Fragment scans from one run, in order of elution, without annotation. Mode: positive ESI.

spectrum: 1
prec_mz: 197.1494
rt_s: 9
masses: [155.0852,155.0817,155.0782,152.9285,137.1125,113.0341,80.9555]
heights: [100,61,80,39,39,80,20]

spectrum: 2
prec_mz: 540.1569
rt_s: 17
masses: [540.1621,540.1555,523.1375,523.1213,507.0884,283.0528]
heights: [100,37,14,9,9,14]

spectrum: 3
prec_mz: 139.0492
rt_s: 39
masses: [139.0517,121.0410,121.0379,97.9923,97.0798,97.0756,95.0593,68.0518]
heights: [100,80,100,61,80,80,61,20]

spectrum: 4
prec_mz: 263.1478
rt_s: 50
masses: [263.1455,113.0613,104.9943,104.9914,104.9885,59.0610]
heights: [61,39,80,80,100,20]

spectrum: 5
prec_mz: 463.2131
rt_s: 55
masses: [463.2168,446.1146,446.1087,446.1027,430.0927,430.0809,342.0107,252.1356]
heights: [100,19,16,10,10,6,6,10]

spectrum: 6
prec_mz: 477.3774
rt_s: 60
masses: [477.3788,102.1273]
heights: [100,21]

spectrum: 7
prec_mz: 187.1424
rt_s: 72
masses: [187.1457,169.9719,145.9185,145.1005,145.0954,127.9562,104.9899,88.0269,88.0216,55.0551]
heights: [100,28,28,42,42,28,28,42,42,14]

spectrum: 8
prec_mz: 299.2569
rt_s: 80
masses: [282.2108,281.2527,281.2433,281.2338,281.2172,281.1698,281.1224,257.9729,257.2404,216.9510,55.0561]
heights: [49,100,49,24,24,24,24,49,49,49,24]

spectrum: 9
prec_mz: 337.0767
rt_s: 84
masses: [337.0723,279.0914,59.0642]
heights: [100,9,41]

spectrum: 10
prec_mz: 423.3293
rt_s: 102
masses: [423.3304,338.9786,338.9500,317.0443,311.1026,308.2036,280.1590,265.1615,257.0297,222.1279,198.9881,60.0815,59.0630]
heights: [100,4,4,4,4,4,4,4,4,4,4,4,4]

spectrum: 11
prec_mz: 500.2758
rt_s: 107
masses: [500.2808,500.2745,359.2753,359.2699,359.2539,359.2458,59.0630]
heights: [100,82,24,24,64,41,6]

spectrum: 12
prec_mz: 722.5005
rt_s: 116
masses: [722.5002,722.4927,678.8087,662.2720,662.2138,661.9084,661.4033,660.9891,660.9455,657.3145,619.0702,468.7804,299.1778,289.2660]
heights: [100,79,5,5,5,5,5,5,5,5,5,5,5,5]

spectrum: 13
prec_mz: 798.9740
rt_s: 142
masses: [798.9735,755.1421,578.3685,520.3565,520.3436,520.3372,520.3243]
heights: [100,7,7,11,11,14,21]

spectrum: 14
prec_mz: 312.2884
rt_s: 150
masses: [312.2907,295.2639,295.2590,295.2493,263.2285,245.2183,239.1432,211.1061,59.0621]
heights: [100,8,8,5,17,5,5,5,5]

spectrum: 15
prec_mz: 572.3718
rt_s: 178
masses: [572.3793,572.3725,572.3657,529.4095,529.4030,529.3965,184.0737]
heights: [74,92,100,17,17,30,8]

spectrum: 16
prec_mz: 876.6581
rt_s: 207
masses: [876.6660,876.6534,876.6450,803.0908,789.1976,772.3049,265.1682]
heights: [100,58,56,3,3,3,3]

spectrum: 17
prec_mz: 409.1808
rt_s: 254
masses: [409.1866,409.1781,392.2852,204.0891,172.1175,172.1101,116.0525]
heights: [100,55,10,15,95,85,15]

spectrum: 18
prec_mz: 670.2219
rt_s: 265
masses: [670.2211,59.0619]
heights: [100,15]

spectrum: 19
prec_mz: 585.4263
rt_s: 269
masses: [585.4335,585.4266,585.4198,581.1238,576.9284,568.3777,568.3306,567.4081,549.3995,493.3560,286.1959]
heights: [100,59,74,4,4,4,4,4,7,7,7]

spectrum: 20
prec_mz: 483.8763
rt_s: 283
masses: [483.8773,482.3742,481.9739,477.5424,477.2707,475.3928,475.3620,475.3527,474.9031,72.0975]
heights: [100,5,5,5,5,17,17,17,11,5]

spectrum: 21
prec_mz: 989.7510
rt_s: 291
masses: [989.7625,989.7536,989.7403,901.7383,898.2414,897.9408,883.9984,860.5724,847.7345,823.7751,822.6887,748.8568,638.3235,541.1511]
heights: [58,68,100,5,5,5,5,5,5,5,5,5,5,5]

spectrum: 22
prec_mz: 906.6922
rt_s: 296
masses: [906.6931,862.8876,846.7731,845.0677,844.6652,843.5200,449.3350]
heights: [100,8,4,4,4,4,4]

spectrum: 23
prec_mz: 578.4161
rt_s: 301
masses: [578.4194,576.6843,492.0484,474.1985,124.1178,104.1058]
heights: [100,9,5,5,5,5]

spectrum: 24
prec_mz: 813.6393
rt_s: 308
masses: [813.6437,813.6276,753.3287,729.4240,720.5373,565.0607]
heights: [74,100,4,4,4,4]

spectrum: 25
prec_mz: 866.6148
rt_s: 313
masses: [866.6182,866.6099,760.8286,414.2606]
heights: [100,53,10,5]

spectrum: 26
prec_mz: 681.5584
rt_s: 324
masses: [681.5671,681.5598,681.5524,672.9742]
heights: [88,94,100,18]

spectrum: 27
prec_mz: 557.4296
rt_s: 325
masses: [557.4356,557.4256,540.4180,59.0706]
heights: [100,61,11,5]

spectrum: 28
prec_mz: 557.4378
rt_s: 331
masses: [557.4391,557.4324,555.7058,548.8957,60.0761]
heights: [100,84,10,21,5]

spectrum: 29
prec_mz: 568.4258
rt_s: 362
masses: [568.4243,568.4175,551.4574,476.3539,420.9382,133.0872]
heights: [100,58,16,10,10,5]

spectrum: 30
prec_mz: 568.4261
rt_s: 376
masses: [568.4240,566.6703,551.4506,476.3445]
heights: [100,7,7,7]

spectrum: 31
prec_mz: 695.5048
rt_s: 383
masses: [695.5090,695.4979,636.4197,512.4487,59.0620]
heights: [92,100,12,6,3]

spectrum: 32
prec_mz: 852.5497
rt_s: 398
masses: [853.0255,852.6789,852.6707,852.6583,852.6294,852.5881,852.5717,852.5593,852.5428,852.5345,852.4974,852.4520]
heights: [3,14,10,18,14,31,78,100,71,85,10,7]

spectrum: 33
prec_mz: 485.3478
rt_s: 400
masses: [485.3512,59.0663,59.0620]
heights: [100,72,72]

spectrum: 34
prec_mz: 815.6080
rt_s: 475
masses: [815.6166,815.6004,757.5818,757.5624,757.5507,757.5274,757.5196]
heights: [67,75,30,60,100,29,18]

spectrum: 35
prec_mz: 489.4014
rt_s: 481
masses: [489.4035,489.3973,431.2866,429.2702,429.1736,429.0917,404.9617,401.9903,389.3521,388.2795,59.0632,59.0589]
heights: [100,95,5,5,5,5,5,5,5,5,11,5]

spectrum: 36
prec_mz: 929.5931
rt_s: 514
masses: [929.5964,929.5878,912.5902,912.5775,912.5689,912.5561,912.5390,652.5632,652.5560,652.5488,652.5344,652.5235,652.5127]
heights: [97,100,31,50,41,48,38,24,31,46,48,46,32]

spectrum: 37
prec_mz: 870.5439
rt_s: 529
masses: [870.5408,832.5989,832.5745,832.5663,832.5460,828.5515,812.5650,783.5410]
heights: [100,28,35,42,14,14,14,14]

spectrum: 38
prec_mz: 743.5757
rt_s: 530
masses: [743.5771,681.5243,602.5019,353.8331,184.0662,157.1702]
heights: [100,3,3,3,3,3]

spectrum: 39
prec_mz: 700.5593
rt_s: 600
masses: [700.5625,700.5513,683.5396,285.2191]
heights: [100,89,16,5]

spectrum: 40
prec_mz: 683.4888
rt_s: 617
masses: [683.4913,683.4839,666.4960,666.4851,666.4778,666.4633,666.4523,666.4450,666.4341,666.2444]
heights: [46,46,17,53,41,100,73,70,52,6]

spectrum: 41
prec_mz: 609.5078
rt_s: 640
masses: [609.5164,609.5093,609.5024,592.4925,574.5035,574.4900,574.4799,574.4731,574.4663,338.2662,337.2795,312.2550,312.2475]
heights: [100,79,37,16,16,26,31,26,26,10,10,16,10]

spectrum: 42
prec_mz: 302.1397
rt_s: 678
masses: [302.1426,302.1401,302.1377,302.1352,285.2196,285.1767,215.1573,200.9788,200.9668,189.1677,183.9841,179.1183,159.1535,69.0723]
heights: [100,88,31,50,12,12,6,6,6,6,6,6,6,6]

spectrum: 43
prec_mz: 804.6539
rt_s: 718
masses: [804.6622,804.6542,746.6319,746.6165,746.6088,746.5933,746.5779]
heights: [96,69,28,100,36,77,54]

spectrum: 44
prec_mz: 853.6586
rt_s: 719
masses: [853.6691,853.6608,795.6218,795.6058,795.5978,795.5899,795.5739]
heights: [91,100,63,77,56,63,35]

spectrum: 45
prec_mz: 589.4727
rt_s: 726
masses: [589.4745,589.4677,545.8356,531.4862,531.3169,529.2541,527.9093,527.8606,469.2397,444.9492,354.8706,59.0623]
heights: [73,100,5,5,5,5,5,5,5,5,5,5]

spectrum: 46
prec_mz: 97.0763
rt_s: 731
masses: [97.0798,97.0770,97.0742,82.0567,80.0672,80.0444,80.0103,56.0578,56.0525,56.0472]
heights: [54,100,60,3,3,3,3,6,11,3]

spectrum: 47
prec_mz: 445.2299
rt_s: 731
masses: [445.2293,429.0917,428.3866,341.1234,341.0085,59.0643]
heights: [100,14,24,9,9,19]

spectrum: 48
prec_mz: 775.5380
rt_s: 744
masses: [775.5477,775.5280,59.0611]
heights: [100,69,5]

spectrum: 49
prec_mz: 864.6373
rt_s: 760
masses: [864.6397,864.6314,842.2728,835.6840,823.3986,820.8505,184.0681]
heights: [100,52,3,3,3,3,3]

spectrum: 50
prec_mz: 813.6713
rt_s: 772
masses: [813.7033,813.6953,813.6872,813.6711,813.6630,813.6469,813.6389,813.6227,813.6106,813.5945,813.5864,813.5743,813.5461,813.4978]
heights: [27,35,29,51,48,57,46,58,100,45,21,21,8,5]

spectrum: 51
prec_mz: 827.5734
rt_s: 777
masses: [827.5676,811.6792,811.6470,767.5075,184.0700]
heights: [100,18,18,15,7]

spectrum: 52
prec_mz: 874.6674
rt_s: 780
masses: [874.6685,816.6458,816.6216,789.6273,789.6114,789.5638]
heights: [100,18,14,18,9,9]

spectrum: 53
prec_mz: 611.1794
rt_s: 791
masses: [611.1757,356.0693]
heights: [100,7]

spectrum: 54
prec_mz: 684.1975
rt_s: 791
masses: [684.2052,684.1904,341.0165,221.0830]
heights: [100,60,10,5]

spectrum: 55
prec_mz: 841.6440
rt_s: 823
masses: [842.1362,841.7344,841.7263,841.7017,841.6771,841.6689,841.6606,841.6525,841.6360,841.6115,841.5951,841.5869,841.5541,841.4188]
heights: [3,6,6,13,40,40,50,53,100,27,13,26,10,6]

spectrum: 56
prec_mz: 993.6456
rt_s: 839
masses: [993.6526,993.6392,933.6293]
heights: [71,100,14]

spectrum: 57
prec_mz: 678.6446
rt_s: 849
masses: [678.6540,678.6429,602.6476,602.5782,567.2936,417.5021,381.3065,311.1779,59.0644,59.0536]
heights: [100,65,4,4,4,4,4,4,17,4]

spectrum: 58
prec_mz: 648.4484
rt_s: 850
masses: [648.4517,648.4409,630.6262,630.6191,630.6049,630.5872,264.2631]
heights: [100,77,55,55,77,34,22]

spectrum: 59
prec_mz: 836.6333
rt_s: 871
masses: [836.6348,836.6266,781.6783,59.0600]
heights: [100,91,9,4]

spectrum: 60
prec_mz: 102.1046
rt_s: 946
masses: [74.1050,74.0977,60.0838,60.0476,58.0683]
heights: [15,56,96,100,30]

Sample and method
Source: Homo sapiens
Preparation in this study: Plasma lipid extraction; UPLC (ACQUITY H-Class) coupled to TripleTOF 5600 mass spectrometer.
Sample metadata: material: plasma; clinical group: cervical intraepithelial neoplasia grade 2/3
Title: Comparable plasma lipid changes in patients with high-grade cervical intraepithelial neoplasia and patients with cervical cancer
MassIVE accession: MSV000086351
